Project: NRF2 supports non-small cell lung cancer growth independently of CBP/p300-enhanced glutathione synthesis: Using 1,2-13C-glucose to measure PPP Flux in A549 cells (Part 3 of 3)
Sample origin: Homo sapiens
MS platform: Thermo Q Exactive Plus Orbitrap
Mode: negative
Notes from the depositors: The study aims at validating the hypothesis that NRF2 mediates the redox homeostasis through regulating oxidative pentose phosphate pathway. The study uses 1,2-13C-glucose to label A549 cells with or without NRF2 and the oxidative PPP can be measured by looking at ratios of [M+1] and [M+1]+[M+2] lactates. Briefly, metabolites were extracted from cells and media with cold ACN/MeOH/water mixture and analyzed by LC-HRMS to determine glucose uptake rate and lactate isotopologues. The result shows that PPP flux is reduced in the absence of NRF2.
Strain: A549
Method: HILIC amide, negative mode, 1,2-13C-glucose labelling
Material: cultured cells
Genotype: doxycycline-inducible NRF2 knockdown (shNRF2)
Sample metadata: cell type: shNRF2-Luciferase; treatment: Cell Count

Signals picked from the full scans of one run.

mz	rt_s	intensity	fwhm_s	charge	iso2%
110.975	195	6.2e5	2	-	-
160.007	195	6.2e5	2	-	-
219.051	195	5.7e5	1	-	-
183.004	195	5.5e5	2	-	-
267.010	195	5.4e5	1	-	-
161.008	195	5.3e5	1	-	-
114.023	195	5.0e5	2	-	-
145.991	195	4.9e5	2	-	-
143.034	195	4.4e5	2	-	-
72.992	195	4.3e5	3	-	-
253.011	195	4.2e5	1	-	-
195.810	195	4.1e5	3	-	-
138.859	195	3.6e5	1	-	-
220.028	195	3.4e5	1	-	-
160.061	195	4.1e6	2	1	-
92.033	195	3.5e6	1	-	-
273.146	195	3.4e6	2	1	-
162.067	195	2.5e6	2	-	-
144.029	195	2.1e6	2	-	-
226.968	195	1.8e6	2	-	-
203.055	195	1.6e6	2	-	-
97.028	195	1.5e6	2	-	-
304.946	195	1.4e6	2	-	-
80.964	195	1.4e6	2	-	-
150.886	195	1.3e6	2	-	-
193.027	195	1.3e6	2	-	-
192.024	195	1.1e6	2	-	-
217.071	195	1.1e6	2	-	-
112.039	195	9.5e5	2	-	-
83.013	195	9.3e5	1	-	-
526.166	195	9.0e5	3	1	-
222.044	195	8.6e5	2	-	-
143.045	195	8.3e5	2	-	-
249.098	195	8.3e5	2	-	-
183.077	195	6.4e5	3	-	-
115.049	195	5.7e5	2	-	-
129.004	195	5.6e5	2	-	-
205.071	195	5.6e5	1	-	-
163.024	195	5.3e5	2	-	-
286.051	195	5.3e5	5	-	-
309.011	195	5.2e5	1	-	-
172.024	195	5.0e5	2	-	-
181.061	195	5.0e5	2	-	-
175.060	195	4.7e5	3	-	-
229.156	195	4.6e5	3	-	-
328.025	195	4.6e5	2	-	-
231.051	195	4.1e5	1	-	-
99.007	195	3.9e5	2	-	-
114.018	195	3.8e5	3	-	-
272.035	195	3.6e5	2	-	-
174.022	195	3.6e5	2	-	-
203.019	195	3.6e5	2	-	-
170.055	195	3.5e5	1	-	-
96.968	195	4.5e6	3	-	-
202.108	195	2.5e6	2	1	-
190.017	195	2.0e6	2	1	-
299.007	195	1.7e6	2	-	-
116.971	195	1.4e6	3	-	-
78.958	195	1.4e6	1	-	-
341.054	195	1.3e6	1	-	-
117.026	195	1.2e6	2	-	-
265.066	195	1.2e6	1	-	-
152.883	195	1.0e6	6	-	-
136.060	195	1.0e6	2	-	-
132.899	195	9.9e5	2	-	-
300.010	195	8.1e5	2	-	-
235.045	195	8.0e5	1	-	-
217.108	195	8.0e5	2	-	-
342.057	195	7.4e5	2	-	-
257.151	195	7.0e5	2	-	-
162.838	195	6.9e5	6	-	-
227.022	195	6.4e5	2	-	-
399.060	195	6.0e5	2	-	-
400.063	195	6.0e5	2	-	-
226.025	195	5.9e5	2	-	-
217.035	195	5.4e5	2	-	-
113.023	195	5.3e5	2	-	-
215.067	195	5.2e5	1	-	-
197.807	195	4.8e5	2	-	-
159.065	195	4.5e5	2	-	-
95.980	195	3.8e5	3	-	-
134.942	195	3.7e5	1	-	-
269.055	195	3.5e5	2	-	-
164.839	195	3.4e5	3	-	-
169.061	195	3.4e5	2	-	-
294.054	196	4.8e6	2	-	-
303.003	196	4.7e6	2	-	-
155.045	196	4.6e6	2	1	10
208.934	196	4.3e6	1	-	-
136.891	196	4.3e6	3	-	-
296.061	196	3.9e6	2	-	-
292.055	196	2.0e6	2	-	-
294.062	196	1.8e6	2	-	-
210.931	196	1.4e6	2	-	-
224.018	196	1.3e6	2	-	-
298.068	196	1.2e6	2	-	-
302.993	196	1.2e6	1	-	-
171.027	196	1.2e6	5	-	-
303.013	196	1.1e6	2	-	-
132.945	196	7.9e5	1	-	-
